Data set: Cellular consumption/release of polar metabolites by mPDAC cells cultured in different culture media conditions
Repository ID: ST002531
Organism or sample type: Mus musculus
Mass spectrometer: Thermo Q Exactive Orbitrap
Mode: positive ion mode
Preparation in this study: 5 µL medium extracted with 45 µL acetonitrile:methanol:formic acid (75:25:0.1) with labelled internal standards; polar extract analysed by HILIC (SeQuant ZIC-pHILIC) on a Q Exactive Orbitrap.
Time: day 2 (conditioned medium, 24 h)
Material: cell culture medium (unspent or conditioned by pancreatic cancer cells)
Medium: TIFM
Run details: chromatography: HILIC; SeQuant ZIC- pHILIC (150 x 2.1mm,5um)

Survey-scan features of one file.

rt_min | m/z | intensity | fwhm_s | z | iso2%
1.96 | 76.174 | 7.7e5 | 10 | - | -
1.96 | 833.243 | 7.3e5 | 16 | 1 | -
1.96 | 395.278 | 7.2e5 | 24 | - | -
1.96 | 320.317 | 7.0e5 | 21 | - | -
1.96 | 159.453 | 4.3e5 | 16 | - | -
1.96 | 469.809 | 4.3e5 | 14 | - | -
1.96 | 787.604 | 4.2e5 | 24 | - | -
1.96 | 570.459 | 4.2e5 | 9 | - | -
1.96 | 76.508 | 3.5e5 | 10 | - | -
1.96 | 113.241 | 3.3e5 | 15 | - | -
1.96 | 395.816 | 3.2e5 | 5 | - | -
1.96 | 293.289 | 3.2e5 | 13 | - | -
1.96 | 333.301 | 3.0e5 | 8 | - | -
1.98 | 747.593 | 9.7e5 | 24 | 1 | -
1.98 | 76.284 | 9.7e5 | 10 | - | -
1.98 | 79.289 | 7.3e5 | 13 | - | -
1.98 | 728.586 | 6.7e5 | 16 | - | -
1.98 | 553.849 | 6.2e5 | 9 | - | -
1.98 | 378.267 | 5.8e5 | 17 | - | -
1.98 | 408.369 | 5.5e5 | 21 | - | -
1.98 | 468.391 | 4.4e5 | 22 | - | -
1.98 | 672.560 | 4.4e5 | 14 | - | -
1.98 | 753.785 | 4.3e5 | 5 | - | -
1.98 | 337.315 | 4.2e5 | 17 | - | -
1.98 | 136.105 | 3.9e5 | 21 | - | -
1.98 | 250.891 | 3.8e5 | 14 | - | -
1.98 | 91.969 | 3.7e5 | 12 | - | -
1.98 | 221.040 | 3.2e5 | 15 | - | -
1.98 | 94.786 | 3.0e5 | 22 | - | -
1.98 | 85.261 | 2.8e5 | 20 | - | -
1.98 | 121.251 | 2.6e5 | 9 | - | -
2.00 | 392.338 | 9.6e5 | 22 | - | -
2.00 | 275.259 | 8.5e5 | 15 | - | -
2.00 | 402.339 | 7.0e5 | 29 | - | -
2.00 | 364.343 | 6.9e5 | 20 | - | -
2.00 | 421.318 | 6.8e5 | 22 | - | -
2.00 | 439.421 | 6.6e5 | 17 | - | -
2.00 | 356.353 | 5.9e5 | 20 | - | -
2.00 | 319.285 | 5.5e5 | 10 | - | -
2.00 | 450.353 | 4.9e5 | 20 | - | -
2.00 | 662.511 | 4.7e5 | 15 | - | -
2.00 | 650.544 | 4.4e5 | 16 | - | -
2.00 | 469.816 | 4.1e5 | 20 | - | -
2.00 | 464.077 | 4.0e5 | 7 | - | -
2.00 | 345.264 | 3.9e5 | 14 | - | -
2.00 | 690.586 | 3.1e5 | 13 | - | -
2.00 | 98.002 | 2.8e5 | 14 | - | -
2.00 | 125.920 | 2.4e5 | 15 | - | -
2.02 | 159.514 | 9.0e5 | 9 | - | -
2.02 | 786.601 | 7.8e5 | 21 | - | -
2.02 | 770.544 | 6.1e5 | 13 | - | -
2.02 | 700.591 | 6.0e5 | 21 | - | -
2.02 | 727.631 | 6.0e5 | 27 | - | -
2.02 | 409.282 | 5.9e5 | 12 | - | -
2.02 | 302.356 | 5.2e5 | 16 | - | -
2.02 | 299.259 | 4.8e5 | 12 | - | -
2.02 | 455.416 | 4.3e5 | 7 | - | -
2.02 | 188.459 | 3.7e5 | 6 | - | -
2.02 | 92.482 | 3.7e5 | 23 | - | -
2.02 | 144.157 | 3.4e5 | 19 | - | -
2.02 | 199.170 | 3.0e5 | 23 | - | -
2.02 | 138.086 | 2.8e5 | 13 | - | -
2.04 | 798.534 | 1.0e6 | 16 | 1 | -
2.04 | 387.194 | 9.4e5 | 23 | - | -
2.04 | 76.174 | 8.8e5 | 14 | - | -
2.04 | 413.308 | 7.5e5 | 22 | - | -
2.04 | 135.081 | 7.3e5 | 8 | - | -
2.04 | 718.565 | 6.9e5 | 34 | - | -
2.04 | 397.294 | 5.2e5 | 16 | - | -
2.04 | 818.581 | 4.9e5 | 23 | - | -
2.04 | 473.266 | 2.8e5 | 15 | - | -
2.05 | 119.086 | 9.0e5 | 20 | - | -
2.05 | 427.304 | 6.0e5 | 22 | - | -
2.05 | 678.573 | 4.7e5 | 20 | - | -
2.05 | 908.260 | 3.7e5 | 9 | - | -
2.05 | 108.151 | 2.9e5 | 7 | - | -
2.05 | 227.561 | 2.6e5 | 8 | - | -
2.07 | 690.533 | 6.8e5 | 27 | - | -
2.07 | 769.506 | 6.5e5 | 16 | - | -
2.07 | 357.301 | 5.0e5 | 14 | - | -
2.07 | 332.289 | 4.8e5 | 36 | - | -
2.07 | 693.536 | 3.9e5 | 19 | - | -
2.07 | 742.472 | 3.1e5 | 8 | - | -
2.07 | 381.755 | 2.7e5 | 15 | - | -
2.07 | 97.533 | 2.5e5 | 13 | - | -
2.09 | 424.000 | 8.9e5 | 9 | - | -
2.09 | 281.139 | 8.4e5 | 27 | - | -
2.09 | 316.213 | 6.7e5 | 16 | - | -
2.09 | 135.081 | 6.7e5 | 5 | - | -
2.09 | 360.181 | 4.0e5 | 12 | - | -
2.09 | 642.604 | 3.8e5 | 15 | - | -
2.09 | 316.285 | 3.1e5 | 6 | - | -
2.09 | 374.298 | 3.0e5 | 12 | - | -
2.09 | 469.394 | 2.3e5 | 9 | - | -
2.11 | 288.254 | 5.8e5 | 20 | - | -
2.11 | 451.289 | 5.7e5 | 39 | - | -
2.11 | 330.337 | 4.5e5 | 20 | - | -
2.11 | 458.236 | 4.4e5 | 16 | - | -
2.11 | 271.363 | 4.2e5 | 15 | - | -
2.11 | 406.214 | 3.7e5 | 7 | - | -
2.11 | 544.342 | 3.5e5 | 19 | - | -
2.11 | 79.115 | 1.9e5 | 10 | - | -
2.13 | 453.289 | 7.6e5 | 29 | - | -
2.13 | 501.372 | 5.1e5 | 21 | - | -
2.13 | 304.249 | 4.8e5 | 28 | - | -
2.13 | 420.203 | 3.7e5 | 9 | - | -
2.13 | 817.584 | 3.6e5 | 8 | - | -
2.13 | 376.176 | 3.2e5 | 13 | - | -
2.13 | 548.444 | 2.9e5 | 15 | - | -
2.13 | 753.792 | 2.5e5 | 12 | - | -
2.13 | 419.171 | 2.5e5 | 9 | - | -
2.13 | 245.195 | 2.3e5 | 14 | - | -
2.13 | 661.582 | 1.5e5 | 12 | - | -
2.15 | 544.413 | 9.5e5 | 22 | - | -
2.15 | 82.514 | 3.5e5 | 7 | - | -
2.15 | 438.437 | 3.3e5 | 22 | - | -
2.15 | 287.222 | 3.1e5 | 12 | - | -
2.17 | 460.271 | 4.5e5 | 14 | - | -
2.17 | 520.423 | 3.1e5 | 16 | - | -
2.17 | 343.223 | 3.1e5 | 9 | - | -
2.19 | 819.583 | 3.3e5 | 18 | - | -
2.19 | 157.170 | 3.1e5 | 34 | - | -
2.19 | 517.332 | 2.4e5 | 14 | - | -
2.19 | 520.339 | 2.2e5 | 16 | - | -
2.19 | 76.508 | 2.1e5 | 8 | - | -
2.19 | 734.570 | 1.9e5 | 8 | - | -
2.19 | 274.166 | 1.7e5 | 20 | - | -
2.21 | 494.326 | 5.8e5 | 22 | - | -
2.21 | 274.085 | 5.1e5 | 12 | - | -
2.21 | 638.071 | 3.4e5 | 7 | - | -
2.21 | 456.447 | 3.2e5 | 30 | - | -
2.21 | 158.154 | 2.7e5 | 11 | - | -
2.21 | 436.198 | 2.5e5 | 12 | - | -
2.21 | 482.325 | 2.5e5 | 12 | - | -
2.21 | 335.013 | 2.4e5 | 7 | - | -
2.21 | 238.121 | 2.1e5 | 12 | - | -
2.21 | 543.410 | 2.1e5 | 12 | - | -
2.21 | 313.144 | 1.9e5 | 8 | - | -
2.21 | 407.431 | 1.7e5 | 14 | - | -
2.21 | 294.448 | 1.6e5 | 13 | - | -
2.21 | 390.072 | 1.6e5 | 5 | - | -
2.21 | 350.420 | 1.5e5 | 17 | - | -
2.21 | 214.181 | 1.5e5 | 13 | - | -
2.23 | 272.187 | 4.5e5 | 12 | - | -
2.23 | 479.321 | 3.1e5 | 15 | - | -
2.23 | 251.186 | 3.0e5 | 8 | - | -
2.23 | 217.108 | 2.2e5 | 8 | - | -
2.23 | 290.161 | 2.2e5 | 11 | - | -
2.23 | 669.641 | 1.6e5 | 14 | - | -
2.23 | 329.208 | 1.6e5 | 7 | - | -
2.25 | 546.429 | 9.2e5 | 22 | - | -
2.25 | 790.549 | 6.5e5 | 34 | 1 | -
2.25 | 457.241 | 2.9e5 | 30 | - | -
2.25 | 251.128 | 2.4e5 | 9 | - | -
2.25 | 82.514 | 1.9e5 | 9 | - | -
2.25 | 163.076 | 1.4e5 | 15 | - | -
2.25 | 282.142 | 1.2e5 | 11 | - | -
2.27 | 371.328 | 3.5e5 | 21 | - | -
2.27 | 272.259 | 3.2e5 | 18 | - | -
2.27 | 518.407 | 3.1e5 | 11 | - | -
2.27 | 200.165 | 2.3e5 | 19 | - | -
2.27 | 304.176 | 2.0e5 | 17 | - | -
2.27 | 645.650 | 2.0e5 | 7 | - | -
2.27 | 203.148 | 1.9e5 | 11 | - | -
2.27 | 258.280 | 1.9e5 | 12 | - | -
2.29 | 360.061 | 4.2e5 | 9 | - | -
2.29 | 476.308 | 3.0e5 | 13 | - | -
2.29 | 468.310 | 3.0e5 | 14 | - | -
2.29 | 700.628 | 1.7e5 | 20 | - | -
2.29 | 530.264 | 1.7e5 | 7 | - | -
2.29 | 358.244 | 1.6e5 | 8 | - | -
2.29 | 328.234 | 1.4e5 | 9 | - | -
2.29 | 313.322 | 1.2e5 | 7 | - | -
2.31 | 432.280 | 5.0e5 | 13 | - | -
2.31 | 481.320 | 2.7e5 | 22 | - | -
2.31 | 262.166 | 2.2e5 | 18 | - | -
2.31 | 183.102 | 1.7e5 | 21 | - | -
2.31 | 335.037 | 1.5e5 | 5 | - | -
2.33 | 315.192 | 2.1e5 | 7 | - | -
2.33 | 424.025 | 1.8e5 | 5 | - | -
2.33 | 183.107 | 1.8e5 | 8 | - | -
2.33 | 338.218 | 1.7e5 | 12 | - | -
2.33 | 180.102 | 1.6e5 | 17 | - | -
2.33 | 430.390 | 1.1e5 | 17 | - | -
2.35 | 388.255 | 8.9e5 | 11 | 1 | -
2.35 | 230.248 | 3.7e5 | 18 | - | -
2.35 | 362.255 | 2.1e5 | 13 | - | -
2.35 | 146.118 | 1.5e5 | 12 | - | -
2.35 | 485.273 | 1.4e5 | 25 | - | -
2.35 | 209.154 | 1.1e5 | 14 | - | -
2.37 | 343.296 | 6.3e5 | 17 | 1 | -
2.37 | 313.177 | 3.1e5 | 15 | - | -
2.37 | 405.415 | 2.1e5 | 28 | - | -
2.37 | 193.144 | 1.9e5 | 6 | - | -
2.37 | 357.280 | 1.8e5 | 14 | - | -
2.37 | 360.320 | 1.7e5 | 20 | - | -
2.37 | 450.322 | 1.6e5 | 8 | - | -
2.37 | 745.560 | 1.1e5 | 7 | 1 | -
2.37 | 223.155 | 7.8e4 | 8 | - | -
2.39 | 294.192 | 4.0e5 | 11 | - | -
2.39 | 360.363 | 3.9e5 | 54 | - | -
2.39 | 294.156 | 2.6e5 | 8 | - | -
2.39 | 259.155 | 2.5e5 | 10 | - | -
2.39 | 314.218 | 1.4e5 | 9 | - | -
2.39 | 496.363 | 1.0e5 | 11 | - | -
2.39 | 360.181 | 9.5e4 | 11 | - | -
2.41 | 226.181 | 6.4e5 | 13 | - | -
2.41 | 591.497 | 1.6e5 | 20 | - | -
2.41 | 467.349 | 1.6e5 | 12 | - | -
2.41 | 384.224 | 1.6e5 | 11 | - | -
2.41 | 210.171 | 1.4e5 | 9 | - | -
2.41 | 638.057 | 1.4e5 | 7 | - | -
2.41 | 173.137 | 1.2e5 | 11 | - | -
2.43 | 156.139 | 5.1e5 | 12 | - | -
2.43 | 327.202 | 2.0e5 | 12 | - | -
2.43 | 190.144 | 1.9e5 | 11 | - | -
2.43 | 277.165 | 1.6e5 | 7 | - | -
2.43 | 262.145 | 1.2e5 | 13 | - | -
2.43 | 253.165 | 1.1e5 | 10 | - | -
2.43 | 423.426 | 9.4e4 | 19 | - | -
2.43 | 400.379 | 8.2e4 | 30 | - | -
2.43 | 241.144 | 8.2e4 | 12 | - | -
2.45 | 270.192 | 2.0e5 | 11 | - | -
2.45 | 262.075 | 1.6e5 | 8 | - | -
2.45 | 166.087 | 1.1e5 | 16 | - | -
2.45 | 187.097 | 9.1e4 | 22 | - | -
2.47 | 283.176 | 7.8e5 | 8 | - | -
2.47 | 128.107 | 4.4e5 | 8 | - | -
2.47 | 333.335 | 4.0e5 | 73 | - | -
2.47 | 200.146 | 2.9e5 | 8 | - | -
2.47 | 230.176 | 2.8e5 | 6 | - | -
2.47 | 654.439 | 2.8e5 | 10 | 1 | -
2.47 | 215.128 | 2.7e5 | 10 | - | -
2.47 | 232.155 | 2.1e5 | 7 | - | -
2.47 | 450.271 | 1.9e5 | 7 | - | -
2.47 | 324.202 | 1.7e5 | 15 | - | -
2.47 | 219.143 | 1.7e5 | 11 | - | -
2.47 | 209.139 | 1.6e5 | 6 | - | -
2.47 | 248.150 | 1.5e5 | 11 | - | -
2.47 | 253.155 | 1.3e5 | 61 | - | -
2.47 | 753.773 | 1.1e5 | 8 | - | -
2.47 | 226.165 | 9.7e4 | 6 | - | -
2.47 | 662.512 | 8.4e4 | 14 | - | -
2.49 | 334.223 | 3.7e5 | 7 | - | -
2.49 | 173.129 | 3.3e5 | 8 | - | -
2.49 | 245.139 | 2.8e5 | 10 | - | -
2.49 | 236.167 | 2.7e5 | 6 | - | -
2.49 | 340.197 | 2.2e5 | 8 | - | -
2.49 | 263.150 | 1.8e5 | 5 | - | -
2.49 | 121.097 | 1.8e5 | 6 | - | -
2.49 | 320.367 | 1.8e5 | 25 | - | -
2.49 | 165.076 | 1.6e5 | 7 | - | -
2.49 | 323.171 | 1.6e5 | 7 | - | -
2.49 | 250.166 | 1.5e5 | 8 | - | -
2.49 | 212.165 | 1.5e5 | 8 | - | -
2.49 | 201.160 | 1.4e5 | 6 | - | -
2.49 | 218.157 | 1.4e5 | 6 | - | -
2.49 | 254.160 | 1.4e5 | 5 | - | -
2.49 | 682.470 | 1.4e5 | 5 | - | -
2.49 | 375.177 | 1.3e5 | 5 | - | -
2.49 | 453.345 | 1.2e5 | 8 | - | -
2.49 | 276.145 | 1.1e5 | 18 | - | -
2.49 | 240.171 | 1.1e5 | 7 | - | -
2.49 | 255.121 | 1.1e5 | 6 | - | -
2.49 | 283.167 | 1.0e5 | 8 | - | -
2.49 | 196.097 | 9.7e4 | 8 | - | -
2.49 | 199.097 | 9.7e4 | 10 | - | -
2.49 | 167.107 | 9.2e4 | 10 | - | -
2.49 | 225.124 | 9.2e4 | 22 | - | -
2.49 | 170.118 | 9.2e4 | 24 | - | -
2.49 | 246.134 | 9.0e4 | 18 | - | -
2.49 | 342.173 | 8.9e4 | 5 | - | -
2.49 | 185.118 | 8.2e4 | 7 | - | -
2.49 | 330.203 | 6.3e4 | 12 | - | -
2.51 | 261.122 | 8.0e5 | 13 | 1 | -
2.51 | 165.114 | 4.3e5 | 12 | - | -
2.51 | 302.197 | 4.1e5 | 7 | - | -
2.51 | 280.166 | 3.6e5 | 12 | - | -
2.51 | 280.176 | 3.3e5 | 7 | - | -
2.51 | 340.260 | 3.1e5 | 7 | - | -
2.51 | 205.147 | 3.0e5 | 7 | - | -
2.51 | 279.145 | 2.7e5 | 10 | - | -
2.51 | 201.113 | 2.7e5 | 7 | - | -
2.51 | 296.171 | 2.5e5 | 6 | - | -
2.51 | 218.139 | 2.5e5 | 8 | - | -
2.51 | 202.087 | 2.3e5 | 6 | - | -
2.51 | 339.179 | 2.1e5 | 6 | - | -
2.51 | 159.113 | 2.0e5 | 12 | - | -
2.51 | 230.140 | 2.0e5 | 24 | - | -
2.51 | 302.148 | 1.8e5 | 13 | - | -
2.51 | 266.197 | 1.7e5 | 8 | - | -
2.51 | 177.113 | 1.6e5 | 8 | - | -
2.51 | 159.515 | 1.5e5 | 17 | - | -
2.51 | 374.172 | 1.4e5 | 7 | - | -
2.51 | 133.086 | 1.4e5 | 8 | - | -
2.51 | 198.149 | 1.4e5 | 6 | - | -
2.51 | 306.182 | 1.4e5 | 13 | - | -
2.51 | 423.995 | 1.3e5 | 8 | - | -
2.51 | 620.365 | 1.2e5 | 6 | - | -
2.51 | 309.181 | 9.9e4 | 5 | - | -
2.51 | 174.909 | 9.4e4 | 6 | - | -
2.51 | 227.128 | 9.1e4 | 12 | - | -
2.51 | 176.107 | 8.9e4 | 8 | - | -
2.51 | 335.011 | 8.5e4 | 6 | - | -
2.51 | 372.348 | 8.0e4 | 33 | - | -
2.51 | 456.245 | 7.9e4 | 11 | - | -
2.51 | 236.150 | 7.6e4 | 8 | - | -
2.51 | 89.071 | 6.9e4 | 43 | - | -
2.53 | 194.085 | 7.7e5 | 58 | 1 | -
2.53 | 184.061 | 5.6e5 | 11 | - | -
2.53 | 234.134 | 2.6e5 | 11 | - | -
2.53 | 149.119 | 2.4e5 | 13 | - | -
2.53 | 256.131 | 2.2e5 | 10 | - | -
2.53 | 192.153 | 2.2e5 | 6 | - | -
2.53 | 169.134 | 2.0e5 | 30 | - | -
2.53 | 185.129 | 2.0e5 | 59 | - | -
2.53 | 174.113 | 1.8e5 | 14 | - | -
2.53 | 216.160 | 1.8e5 | 6 | - | -
2.53 | 320.207 | 1.4e5 | 7 | - | -
2.53 | 712.579 | 1.3e5 | 14 | - | -
2.53 | 186.113 | 1.3e5 | 16 | - | -
2.53 | 198.113 | 1.3e5 | 18 | - | -
2.53 | 216.124 | 1.1e5 | 14 | - | -
2.53 | 231.124 | 1.0e5 | 14 | - | -
2.53 | 438.198 | 9.6e4 | 10 | - | -
2.53 | 142.087 | 9.6e4 | 23 | - | -
2.53 | 222.113 | 9.5e4 | 13 | - | -
2.53 | 202.144 | 7.9e4 | 11 | - | -
2.53 | 134.118 | 7.7e4 | 11 | - | -
2.53 | 173.118 | 7.6e4 | 10 | - | -
2.53 | 131.163 | 7.3e4 | 65 | - | -
2.55 | 683.544 | 2.4e5 | 21 | 1 | -
2.55 | 130.087 | 2.0e5 | 35 | - | -
2.55 | 158.082 | 1.5e5 | 17 | - | -
2.55 | 285.132 | 1.2e5 | 7 | - | -
2.55 | 739.607 | 1.1e5 | 22 | - | -
2.55 | 188.129 | 1.0e5 | 35 | - | -
2.55 | 342.203 | 9.7e4 | 16 | - | -
2.55 | 210.113 | 8.5e4 | 13 | - | -
2.57 | 257.150 | 1.6e5 | 72 | - | -
2.57 | 166.050 | 9.0e4 | 8 | - | -
2.57 | 247.167 | 6.7e4 | 25 | - | -
2.59 | 252.109 | 2.0e5 | 11 | - | -
2.59 | 229.119 | 1.5e5 | 16 | - | -
2.59 | 147.064 | 8.4e4 | 8 | - | -
2.59 | 146.111 | 7.6e4 | 17 | - | -
2.59 | 117.103 | 7.4e4 | 12 | - | -
2.59 | 102.128 | 6.8e4 | 37 | - | -
2.59 | 201.088 | 6.3e4 | 40 | - | -
2.59 | 213.095 | 4.5e4 | 16 | - | -
2.61 | 234.078 | 4.0e5 | 36 | - | -
2.61 | 267.146 | 2.5e5 | 17 | - | -
2.61 | 204.124 | 2.2e5 | 19 | - | -
2.61 | 192.124 | 7.8e4 | 19 | - | -
2.61 | 535.219 | 4.9e4 | 16 | - | -
2.63 | 124.087 | 7.9e5 | 51 | - | -
2.63 | 257.064 | 6.1e5 | 11 | 1 | -
2.63 | 114.092 | 5.1e5 | 13 | - | -
2.63 | 190.128 | 3.4e5 | 17 | - | -
2.63 | 188.121 | 2.9e5 | 14 | - | -
2.63 | 212.085 | 9.4e4 | 20 | - | -
2.63 | 189.124 | 9.4e4 | 21 | - | -
2.63 | 100.076 | 8.3e4 | 27 | - | -
2.63 | 159.511 | 7.8e4 | 13 | - | -
2.63 | 139.018 | 6.1e4 | 45 | - | -
2.63 | 130.062 | 5.2e4 | 25 | - | -
2.65 | 105.074 | 2.8e5 | 45 | - | -
2.65 | 227.176 | 2.7e5 | 20 | - | -
2.65 | 335.358 | 1.7e5 | 37 | - | -
2.65 | 90.092 | 1.0e5 | 59 | - | -
2.65 | 144.048 | 9.1e4 | 14 | - | -
2.65 | 104.067 | 5.9e4 | 10 | - | -
2.65 | 163.108 | 5.6e4 | 22 | - | -
2.65 | 247.129 | 5.5e4 | 12 | - | -
2.65 | 138.066 | 4.4e4 | 36 | - | -
2.67 | 152.111 | 5.3e5 | 19 | - | -
2.67 | 125.071 | 3.3e5 | 41 | - | -
2.67 | 113.071 | 2.8e5 | 43 | - | -
2.67 | 203.184 | 2.2e5 | 31 | - | -
2.67 | 86.060 | 2.0e5 | 58 | - | -
2.67 | 160.076 | 1.3e5 | 17 | - | -
2.67 | 160.097 | 1.2e5 | 49 | - | -
2.67 | 137.091 | 1.1e5 | 25 | - | -
2.67 | 215.140 | 6.7e4 | 17 | - | -
2.67 | 184.097 | 5.2e4 | 16 | - | -
2.69 | 145.098 | 3.6e5 | 23 | - | -
2.69 | 164.067 | 8.9e4 | 45 | - | -
2.69 | 346.311 | 7.8e4 | 28 | - | -
2.69 | 206.139 | 7.2e4 | 25 | - | -
2.69 | 168.077 | 6.0e4 | 35 | - | -
2.69 | 146.082 | 4.7e4 | 40 | - | -
2.69 | 231.135 | 3.9e4 | 11 | - | -
2.71 | 191.111 | 2.1e5 | 46 | - | -
2.71 | 138.092 | 7.9e4 | 22 | - | -
2.71 | 235.118 | 5.9e4 | 13 | - | -
2.71 | 242.285 | 4.7e4 | 30 | - | -
2.71 | 211.170 | 4.7e4 | 11 | - | -
2.71 | 243.135 | 3.9e4 | 10 | - | -
2.73 | 208.064 | 7.0e5 | 15 | 1 | 5
2.73 | 172.117 | 4.6e5 | 61 | - | -
